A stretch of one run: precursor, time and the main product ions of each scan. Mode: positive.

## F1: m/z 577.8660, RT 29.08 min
Very strong, >60%	86.096 284.259
Strong, 25-60%	312.254
Medium, 5-25%	312.156 285.263 524.334 219.134 469.213 201.124 213.087 401.240 451.202 87.100 494.262

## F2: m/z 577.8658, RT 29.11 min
Very strong, >60%	86.096 284.259
Strong, 25-60%	312.254
Medium, 5-25%	312.156 285.262 524.333 219.134 213.087 469.213 201.124 451.203 401.240 313.257 512.272

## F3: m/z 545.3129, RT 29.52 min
Very strong, >60%	513.289
Strong, 25-60%	477.312 492.231 514.292 515.288
Medium, 5-25%	478.315 410.270 509.258 494.229 493.234 298.181 516.290 295.264 401.201

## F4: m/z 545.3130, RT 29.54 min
Very strong, >60%	513.289
Strong, 25-60%	477.312 514.292 515.287 492.231
Medium, 5-25%	410.270 298.181 478.316 509.258 493.234 516.289 494.229 295.264 401.200

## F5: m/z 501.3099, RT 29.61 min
Very strong, >60%	209.071
Medium, 5-25%	210.075 293.248 181.076

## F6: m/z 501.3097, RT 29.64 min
Very strong, >60%	209.071
Strong, 25-60%	210.075
Medium, 5-25%	293.248 181.076
Weak, <5%	209.155

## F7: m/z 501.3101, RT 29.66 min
Very strong, >60%	209.071
Strong, 25-60%	210.074
Medium, 5-25%	293.248 181.076 209.155 294.251
Weak, <5%	209.238

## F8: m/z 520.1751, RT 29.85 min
Very strong, >60%	324.114
Strong, 25-60%	197.071 225.066 325.117
Medium, 5-25%	403.120 295.264
Weak, <5%	198.075 404.123 226.070

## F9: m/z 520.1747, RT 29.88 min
Very strong, >60%	324.114
Strong, 25-60%	197.071 225.066 325.117
Medium, 5-25%	403.120 295.264 226.070 198.075
Weak, <5%	404.123

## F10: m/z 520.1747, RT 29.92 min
Very strong, >60%	324.114
Strong, 25-60%	225.066 197.071 325.117
Medium, 5-25%	403.120 295.264 226.070 198.075
Weak, <5%	404.123

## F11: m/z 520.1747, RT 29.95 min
Very strong, >60%	324.113
Strong, 25-60%	225.066 197.071
Medium, 5-25%	325.117 403.120 295.264 226.070 198.075
Weak, <5%	404.123

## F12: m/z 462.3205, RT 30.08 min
Very strong, >60%	213.066 412.286
Strong, 25-60%	197.071 413.289 267.114
Medium, 5-25%	394.275 251.118 214.070 238.074 295.264 198.075 209.072 249.103 395.279

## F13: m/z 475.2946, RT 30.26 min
Very strong, >60%	267.233 209.071
Medium, 5-25%	268.236 210.076 475.297
Weak, <5%	211.087

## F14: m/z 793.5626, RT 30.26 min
Very strong, >60%	793.566
Weak, <5%	495.443 283.264 350.093 314.174 594.237 351.096

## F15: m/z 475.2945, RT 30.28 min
Very strong, >60%	267.233 209.071
Medium, 5-25%	268.236 210.076 475.297
Weak, <5%	211.086

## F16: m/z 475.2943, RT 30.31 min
Very strong, >60%	267.233 209.071
Medium, 5-25%	268.236 210.076 475.297
Weak, <5%	211.086

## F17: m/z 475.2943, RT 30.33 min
Very strong, >60%	267.232 209.071
Medium, 5-25%	268.236 210.076 475.297
Weak, <5%	211.087

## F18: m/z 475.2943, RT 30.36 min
Very strong, >60%	267.233 209.072
Medium, 5-25%	268.236 210.076 475.297
Weak, <5%	211.086

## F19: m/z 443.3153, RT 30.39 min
Very strong, >60%	247.098
Strong, 25-60%	443.318
Medium, 5-25%	246.091 197.116 248.101 209.072 239.201 295.264
Weak, <5%	249.094

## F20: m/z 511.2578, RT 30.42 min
Very strong, >60%	236.095
Strong, 25-60%	263.119
Medium, 5-25%	237.099 479.234 276.126 264.123 481.250 400.211 265.134
Weak, <5%	480.238

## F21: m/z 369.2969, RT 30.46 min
Very strong, >60%	369.299
Medium, 5-25%	186.067 203.072
Weak, <5%	327.234 202.064 354.255 86.097 329.224 120.044 209.071 82.989 187.070 197.071 328.237

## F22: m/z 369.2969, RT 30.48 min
Very strong, >60%	369.298
Medium, 5-25%	186.067
Weak, <5%	203.072 354.254 327.234 202.064 187.070 86.097

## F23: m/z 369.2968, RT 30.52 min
Very strong, >60%	369.299
Medium, 5-25%	186.067
Weak, <5%	203.072 354.255 327.234 202.064 187.070

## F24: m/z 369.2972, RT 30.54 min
Very strong, >60%	369.299
Medium, 5-25%	186.067 203.072
Weak, <5%	327.234 354.255 202.065 187.069

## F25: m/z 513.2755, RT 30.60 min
Very strong, >60%	236.095
Strong, 25-60%	482.289 363.251
Medium, 5-25%	481.250 263.119 237.099 276.126 482.253 483.293 400.210 209.072 463.239
Weak, <5%	364.254 251.014

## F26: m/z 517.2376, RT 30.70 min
Very strong, >60%	517.240
Strong, 25-60%	515.393
Medium, 5-25%	251.014 225.067 253.012 250.007 277.134
Weak, <5%	499.229 361.125 252.004 295.264 267.233 501.226 250.111

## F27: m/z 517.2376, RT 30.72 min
Very strong, >60%	517.240
Strong, 25-60%	515.393
Medium, 5-25%	251.014 225.067 253.012 250.007
Weak, <5%	499.229 361.124 277.134 252.004 315.232 252.016 295.264 501.227

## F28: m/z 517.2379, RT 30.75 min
Very strong, >60%	517.239
Strong, 25-60%	515.393
Medium, 5-25%	251.014 225.066 253.011 250.006
Weak, <5%	361.124 499.229 315.233 252.004 295.264 197.072 277.135 267.233

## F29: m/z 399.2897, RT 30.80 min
Very strong, >60%	203.072
Strong, 25-60%	399.292
Medium, 5-25%	202.064 204.075 397.088
Weak, <5%	205.069

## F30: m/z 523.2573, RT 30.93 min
Very strong, >60%	277.134
Strong, 25-60%	250.111
Medium, 5-25%	278.138 491.234 248.095 235.087 251.115 290.142 386.070 492.238 249.101 279.148 495.266 462.195

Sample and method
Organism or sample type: Pseudomonas aurantiaca
Acquired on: maXis
Preparation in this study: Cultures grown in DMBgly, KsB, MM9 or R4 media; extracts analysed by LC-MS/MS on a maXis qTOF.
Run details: strain: PB-St2
Project: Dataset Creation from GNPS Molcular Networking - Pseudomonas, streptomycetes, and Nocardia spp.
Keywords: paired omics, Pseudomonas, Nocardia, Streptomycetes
